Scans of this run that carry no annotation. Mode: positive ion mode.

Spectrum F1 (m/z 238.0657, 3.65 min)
137.014 100
142.065 58
143.072 55
178.040 39
102.046 38
165.009 31
115.053 29
206.037 20
167.007 19
128.059 15

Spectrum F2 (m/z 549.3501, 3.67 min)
300.183 100
299.175 50
549.343 22
301.186 20
425.266 18
424.260 12
426.271 6

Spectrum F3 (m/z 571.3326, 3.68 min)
322.164 100
571.326 79
446.241 72
448.254 67
321.156 63
447.247 56
323.170 47
148.071 26
402.254 17
300.180 14

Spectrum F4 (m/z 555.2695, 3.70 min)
302.188 100
301.185 91
495.240 91
537.249 60
300.181 58
303.192 35
552.353 27
496.242 25
493.262 21
538.252 18

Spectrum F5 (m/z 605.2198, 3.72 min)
480.127 100
481.131 34
315.052 26
166.087 16
571.327 15
446.240 12
321.156 11
316.057 8
322.171 7
587.284 7

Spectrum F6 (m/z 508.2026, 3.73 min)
165.054 100
285.113 72
133.063 46
410.306 19
286.114 13
303.125 12
411.306 12
105.072 10
153.052 9
166.060 8

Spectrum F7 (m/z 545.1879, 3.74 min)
300.182 100
299.176 46
509.161 33
389.103 19
377.102 14
545.181 13
527.173 13
424.256 8
510.161 8
257.045 8

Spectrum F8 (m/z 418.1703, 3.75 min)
107.048 100
416.352 44
206.082 23
398.341 12
160.071 10
295.148 9
292.125 8
232.101 7
400.323 6
312.126 6

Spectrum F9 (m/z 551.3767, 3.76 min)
426.275 100
301.191 56
427.279 29
300.183 24
299.176 12
302.195 10

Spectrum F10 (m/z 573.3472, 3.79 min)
448.257 100
323.172 85
573.340 60
490.189 39
361.111 36
449.260 35
148.073 32
474.194 31
404.269 28
189.057 26

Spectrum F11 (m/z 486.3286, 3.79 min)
430.331 100
273.221 52
412.321 34
383.295 28
255.210 16
472.340 16
161.132 13
161.094 5
178.122 4

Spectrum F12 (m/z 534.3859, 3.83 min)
474.357 100
456.349 37
427.320 33
299.236 32
475.362 29
317.248 18
281.227 15
457.347 13
516.366 11
300.242 9

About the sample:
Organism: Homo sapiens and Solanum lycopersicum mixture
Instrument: maXis
Material: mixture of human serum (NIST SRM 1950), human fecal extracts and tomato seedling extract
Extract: 70/30 methanol/water, SPE Oasis HLB
Serum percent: 0
Project: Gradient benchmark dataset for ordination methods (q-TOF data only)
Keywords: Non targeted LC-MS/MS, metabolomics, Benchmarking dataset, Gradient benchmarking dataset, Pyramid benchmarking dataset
